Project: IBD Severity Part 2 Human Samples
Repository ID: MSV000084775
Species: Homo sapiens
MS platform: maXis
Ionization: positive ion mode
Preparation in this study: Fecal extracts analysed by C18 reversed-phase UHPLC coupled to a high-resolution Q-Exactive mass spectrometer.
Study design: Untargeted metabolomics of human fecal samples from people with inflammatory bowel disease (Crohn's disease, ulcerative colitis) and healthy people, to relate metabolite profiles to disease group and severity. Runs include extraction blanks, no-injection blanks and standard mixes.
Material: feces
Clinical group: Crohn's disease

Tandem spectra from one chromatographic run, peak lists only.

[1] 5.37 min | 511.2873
180.1021/1.00,301.1555/0.64,467.2646/0.60,303.1684/0.56,345.1116/0.55,347.1259/0.54,315.1350/0.54,365.1400/0.53,327.1014/0.38,316.1415/0.36,449.2554/0.29,363.1212/0.29,302.1577/0.28,329.1154/0.21,468.2754/0.18,431.2438/0.17,415.2817/0.11,304.1707/0.09,134.0967/0.09,330.1219/0.08,181.1056/0.07,314.1291/0.07,367.1398/0.07,346.1172/0.06,366.1391/0.06,432.2507/0.06,357.2744/0.06,450.2556/0.05

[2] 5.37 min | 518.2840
431.2473/1.00,467.2686/0.99,449.2577/0.74,413.2374/0.52,468.2706/0.34,395.2262/0.28,432.2513/0.24,414.2372/0.17,450.2583/0.12,396.2294/0.09,451.2614/0.06,433.2494/0.04,485.3040/0.04,180.1016/0.03,469.2725/0.03,415.2500/0.03,397.2293/0.03,495.2554/0.02,470.2629/0.02,453.2459/0.02,417.2295/0.02,84.9590/0.02,399.2221/0.02

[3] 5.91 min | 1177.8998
357.2787/1.00,375.2895/0.37,785.5918/0.27,358.2821/0.25,786.5955/0.14,376.2928/0.09,393.2996/0.09,749.5712/0.05,787.5999/0.04,359.2849/0.03,394.3042/0.03,750.5748/0.02,767.5820/0.02,339.2677/0.02

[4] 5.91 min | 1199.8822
807.5759/1.00,808.5792/0.56,415.2822/0.38,809.5823/0.16,611.4290/0.11,416.2858/0.10,433.2929/0.10,804.5670/0.09,805.0660/0.09,611.9300/0.08,612.4321/0.05,805.5696/0.04,808.0742/0.04,796.0618/0.03,810.5829/0.03,1199.8678/0.03,795.5609/0.03,434.2964/0.03,806.0682/0.02

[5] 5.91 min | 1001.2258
357.2786/1.00,611.4277/0.59,611.9294/0.58,804.5668/0.42,805.0648/0.37,796.0620/0.30,415.2811/0.27,358.2829/0.26,805.5405/0.26,778.0493/0.23,795.5587/0.22,612.4335/0.18,786.5607/0.17,796.5691/0.17,787.0568/0.15,590.4139/0.13,777.5506/0.11,806.5439/0.11,806.0667/0.10,841.5427/0.10,807.5685/0.10,599.4142/0.09,590.9092/0.09,768.5465/0.09,808.5788/0.09,787.5540/0.08,599.9185/0.08,823.5359/0.07

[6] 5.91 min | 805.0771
415.2821/1.00,357.2786/0.43,433.2922/0.25,416.2849/0.21,358.2817/0.10,434.2959/0.05,787.5233/0.04,417.2883/0.02,788.5231/0.02

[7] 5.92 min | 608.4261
357.2785/1.00,449.2584/0.33,358.2823/0.25,431.2488/0.11,450.2621/0.08,467.2662/0.06,415.2805/0.06,432.2498/0.04,359.2849/0.03,247.1695/0.03,339.2665/0.02,275.2020/0.02,468.2751/0.02

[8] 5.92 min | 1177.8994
357.2789/1.00,375.2888/0.33,358.2821/0.24,785.5928/0.18,786.5955/0.08,376.2920/0.08,393.3008/0.06,359.2854/0.05,749.5728/0.04,787.5980/0.03,394.3040/0.02

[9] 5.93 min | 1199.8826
415.2820/1.00,807.5748/0.26,433.2915/0.22,416.2860/0.20,808.5784/0.15,434.2961/0.08,357.2777/0.07,417.2908/0.05,809.5830/0.04,611.4302/0.03,611.9289/0.02

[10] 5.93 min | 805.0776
415.2820/1.00,433.2925/0.22,357.2787/0.22,416.2845/0.17,358.2800/0.07,434.2973/0.05,417.2865/0.02,787.5170/0.02

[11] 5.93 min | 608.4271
357.2788/1.00,449.2593/0.37,358.2822/0.32,450.2628/0.13,431.2487/0.12,415.2855/0.08,467.2699/0.08,275.2012/0.04,339.2635/0.03,416.2774/0.03,215.1809/0.03,355.2669/0.03,567.2236/0.03,135.1161/0.03,413.2427/0.02,195.1368/0.02,340.2679/0.02,579.2157/0.02,181.1237/0.02,432.2526/0.02

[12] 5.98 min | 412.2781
357.2779/1.00,358.2853/0.26,395.2281/0.16,275.2026/0.14,215.1806/0.08,163.1482/0.08,195.1375/0.08,235.1682/0.08,203.1800/0.07,339.2676/0.07,161.1327/0.06,243.2146/0.06,121.1040/0.06,177.1318/0.06,147.1127/0.06,201.1657/0.06,95.0841/0.06,193.1230/0.05,135.1181/0.05,249.1851/0.05,321.2536/0.05,149.1279/0.05,133.0995/0.05,109.1000/0.05,173.1305/0.05,395.3052/0.04,137.1313/0.04,221.1501/0.03
